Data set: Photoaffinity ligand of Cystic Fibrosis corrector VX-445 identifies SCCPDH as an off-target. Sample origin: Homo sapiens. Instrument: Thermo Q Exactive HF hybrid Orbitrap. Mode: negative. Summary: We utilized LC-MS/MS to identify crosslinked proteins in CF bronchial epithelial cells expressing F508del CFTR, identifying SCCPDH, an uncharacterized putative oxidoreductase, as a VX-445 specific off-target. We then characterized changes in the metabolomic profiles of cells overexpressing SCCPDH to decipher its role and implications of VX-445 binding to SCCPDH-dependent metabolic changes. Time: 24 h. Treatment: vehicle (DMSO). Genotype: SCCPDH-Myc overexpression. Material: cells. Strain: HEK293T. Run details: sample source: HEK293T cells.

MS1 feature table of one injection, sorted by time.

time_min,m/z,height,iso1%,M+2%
1.31,349.150,3.1e4,-,-
1.31,341.161,2.7e4,-,-
1.31,579.028,2.4e4,-,-
1.31,93.009,7.8e4,-,-
1.31,229.144,6.0e4,-,-
1.31,347.135,5.4e4,-,-
1.31,335.135,5.3e4,-,-
1.31,309.153,3.0e4,-,-
1.31,153.091,2.8e4,-,-
1.32,171.102,1.7e5,10,-
1.32,215.092,9.1e4,-,-
1.32,283.111,7.0e4,-,-
1.32,361.151,6.1e4,-,-
1.32,113.060,5.7e4,-,-
1.32,333.119,4.3e4,-,-
1.32,144.045,4.3e4,-,-
1.32,188.986,4.1e4,-,-
1.32,301.166,3.3e4,-,-
1.32,285.171,2.9e4,-,-
1.32,171.831,2.6e4,-,-
1.32,187.007,1.4e5,-,-
1.32,121.029,1.0e5,-,-
1.32,99.045,9.6e4,-,-
1.32,146.054,5.2e4,-,-
1.32,359.171,2.9e4,-,-
1.32,321.119,2.5e4,-,-
1.32,299.026,2.4e4,-,-
1.32,176.998,4.2e4,-,-
1.32,201.149,3.4e4,-,-
1.32,287.150,2.7e4,-,-
1.32,335.014,2.5e4,-,-
1.33,100.933,1.7e5,-,-
1.33,215.129,8.2e4,-,-
1.33,469.029,3.5e4,-,-
1.33,214.993,2.6e4,-,-
1.33,146.987,4.5e4,-,-
1.33,319.140,3.1e4,-,-
1.33,254.990,2.8e4,-,-
1.33,139.076,2.4e4,-,-
1.34,199.097,1.0e5,12,-
1.34,87.009,7.0e4,-,-
1.34,187.133,5.4e4,-,-
1.34,155.107,3.7e4,-,-
1.34,213.015,8.1e4,-,-
1.34,421.208,3.2e4,-,-
1.34,379.161,3.2e4,-,-
1.34,245.139,2.8e4,-,-
1.34,142.992,2.7e4,-,-
1.34,269.006,2.6e4,-,-
1.34,197.003,2.5e4,-,-
1.34,191.013,2.4e4,-,-
1.35,172.991,1.1e5,-,-
1.35,305.124,4.6e4,-,-
1.35,315.145,4.4e4,-,-
1.35,363.166,3.5e4,-,-
1.35,307.159,2.8e4,-,-
1.35,255.026,2.5e4,-,-
1.35,345.156,1.2e5,18,-
1.35,333.156,8.6e4,17,-
1.35,155.071,5.8e4,-,-
1.35,227.092,5.8e4,-,-
1.35,347.171,3.3e4,-,-
1.35,157.086,3.2e4,-,-
1.35,393.177,2.7e4,-,-
1.35,519.026,2.5e4,-,-
1.35,208.984,2.5e4,-,-
1.35,390.985,2.4e4,-,-
1.36,241.108,1.1e5,13,-
1.36,173.118,8.1e4,-,-
1.36,407.192,7.2e4,21,-
1.36,391.198,6.5e4,-,-
1.36,127.039,4.0e4,-,-
1.36,162.982,3.6e4,-,-
1.36,257.103,3.5e4,-,-
1.36,301.129,2.6e4,-,-
1.36,317.161,7.2e4,21,-
1.36,493.230,6.0e4,-,-
1.36,465.234,4.0e4,-,-
1.36,201.113,1.6e5,10,-
1.36,317.124,1.0e5,-,-
1.36,289.129,8.8e4,-,-
1.36,273.135,7.2e4,-,-
1.36,481.229,4.5e4,-,-
1.36,128.996,3.2e4,-,-
1.36,420.196,2.5e4,-,-
1.37,185.081,7.9e4,-,-
1.37,271.119,4.2e4,-,-
1.37,257.140,3.9e4,-,-
1.37,205.009,2.5e4,-,-
1.37,225.113,2.5e4,-,-
1.37,125.096,3.1e4,-,-
1.37,108.045,3.1e4,-,-
1.37,303.007,2.7e4,-,-
1.38,228.160,9.6e4,16,-
1.38,188.100,6.0e4,-,-
1.38,447.027,2.9e4,-,-
1.38,567.267,2.4e4,-,-
1.39,327.164,2.4e4,-,-
1.39,135.970,6.7e4,-,-
1.39,331.140,3.9e4,-,-
